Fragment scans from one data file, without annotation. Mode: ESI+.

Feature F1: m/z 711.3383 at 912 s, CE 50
120.0812		1000
169.1338		942
84.0448		654
110.0717		654
197.1288		591
86.0969		570
56.0499		369
70.0656		362
84.0812		303
124.1124		302

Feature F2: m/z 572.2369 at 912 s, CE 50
86.0967		1000
136.0759		489
84.0446		481
159.0918		469
170.0602		420
102.0552		410
110.0715		339
165.0548		286
56.0497		276
70.0653		255

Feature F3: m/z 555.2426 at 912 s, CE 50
207.0539		1000
233.0695		870
251.0801		826
277.0958		619
163.0278		538
189.0433		230
181.0383		193
221.0695		191
177.0434		146
321.1219		130

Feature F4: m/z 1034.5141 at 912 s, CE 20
1034.5143		1000
1013.8482		80
1029.5073		69
1029.1750		68
437.1809		47
1028.8434		42
1029.8364		41
1014.1825		31
1013.5117		29
996.5029		28

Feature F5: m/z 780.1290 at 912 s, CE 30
215.1393		1000
101.0713		335
775.8766		269
197.1288		225
86.0968		200
776.1262		180
780.1292		173
84.0448		171
225.1236		167
775.6260		158

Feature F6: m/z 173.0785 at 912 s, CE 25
173.0784		1000
148.9769		862
125.9609		400
122.0191		251
149.9403		222
150.0141		221
131.9742		201
149.9848		179
107.9503		178
130.9663		165

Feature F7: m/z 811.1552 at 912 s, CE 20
798.1486		1000
797.8973		951
806.9024		642
802.3999		618
798.3991		591
807.1531		589
797.6473		557
481.7161		553
802.6506		537
807.4040		501

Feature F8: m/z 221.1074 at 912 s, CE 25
221.1074		1000
156.9695		20
134.0126		20
114.9716		14
116.0020		12
84.9599		6
179.9870		6
131.9743		6
175.0279		6
113.9638		6

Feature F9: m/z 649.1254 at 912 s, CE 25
102.0553		1000
70.0654		878
215.1393		788
86.0968		765
566.2238		655
197.1286		643
84.0447		470
437.1811		430
101.0712		400
353.1819		392

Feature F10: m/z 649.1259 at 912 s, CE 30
70.0655		1000
86.0968		934
102.0553		651
197.1287		592
215.1393		578
84.0447		557
101.0712		419
566.2243		312
183.1496		259
353.1822		241

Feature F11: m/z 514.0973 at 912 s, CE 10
511.2623		1000
514.0969		753
511.4293		751
511.0959		544
511.5972		456
102.0553		408
511.7632		356
437.1812		312
348.1367		215
187.0716		214

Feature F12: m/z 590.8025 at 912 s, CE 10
590.8021		1000
588.1343		169
587.9672		165
588.3006		129
588.4689		107
587.8003		104
201.0868		73
588.6365		56
173.0921		52
584.9662		13

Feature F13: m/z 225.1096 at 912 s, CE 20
225.1101		1000
162.0074		671
143.9969		225
84.9599		188
117.9797		174
161.9696		148
180.0179		143
100.1121		81
159.9692		73
102.9703		70

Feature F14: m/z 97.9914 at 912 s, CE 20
56.9649		1000
55.9345		148
72.9372		68
56.9423		35
97.9915		27
70.0652		26

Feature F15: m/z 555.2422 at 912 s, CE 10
555.2376		1000

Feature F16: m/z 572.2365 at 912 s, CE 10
182.0813		1000
86.0967		145
572.2377		141
481.6995		96
183.0846		75
136.0759		69
295.1655		61
482.2011		34
424.2093		32
165.0549		25

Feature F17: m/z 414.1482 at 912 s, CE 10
367.1844		1000
222.1100		366
270.0771		306
221.1071		236
269.0740		150
374.9997		146
366.1810		131
177.1114		72
375.8522		69
133.0850		69

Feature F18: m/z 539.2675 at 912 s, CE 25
539.2672		1000

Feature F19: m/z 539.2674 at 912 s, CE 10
539.2670		1000

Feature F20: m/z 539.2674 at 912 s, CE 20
539.2671		1000

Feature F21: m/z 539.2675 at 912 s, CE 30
539.2672		1000
481.2618		30
492.2933		5

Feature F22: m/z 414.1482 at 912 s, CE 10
414.1480		1000
366.1808		6

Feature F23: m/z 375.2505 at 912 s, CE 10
375.2503		1000
334.1584		34
352.8583		18
335.1655		15
370.8684		13
289.9506		12
352.9236		11
352.8321		8
245.9237		7
334.8734		7

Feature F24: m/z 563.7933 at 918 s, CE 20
173.0921		1000
201.0871		904
563.7926		284
155.0816		188
102.0551		141
86.0966		131
202.0906		78
174.0956		76
397.1916		67
332.6634		60

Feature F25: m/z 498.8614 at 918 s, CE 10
499.0618		1000
498.8614		740
499.2620		716

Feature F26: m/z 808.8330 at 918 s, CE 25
445.2515		1000
645.3313		662
256.0928		558
442.1567		509
574.2944		474
313.1142		387
175.1190		335
354.0696		268
758.4151		228
388.2301		197

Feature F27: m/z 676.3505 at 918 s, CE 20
676.3506		1000
201.0871		154
173.0922		105
663.7509		62
663.9525		60
332.6635		43
664.1520		31
397.1876		30
673.1482		30
663.5508		28

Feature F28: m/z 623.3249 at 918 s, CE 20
623.3248		1000
324.6653		33
240.1335		19
129.1013		17
353.2178		14
389.1868		10
246.1555		9
619.5701		9

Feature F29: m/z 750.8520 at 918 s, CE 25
277.1179		1000
166.0858		877
72.0803		597
259.0922		454
102.0545		334
120.0803		281
295.1285		227
229.1179		202
241.0815		199
406.1606		167

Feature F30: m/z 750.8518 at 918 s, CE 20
277.1176		1000
166.0855		680
295.1282		514
259.0918		465
424.1709		358
72.0800		291
406.1602		276
603.7909		276
668.3120		272
102.0542		194

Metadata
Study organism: Homo sapiens
Study: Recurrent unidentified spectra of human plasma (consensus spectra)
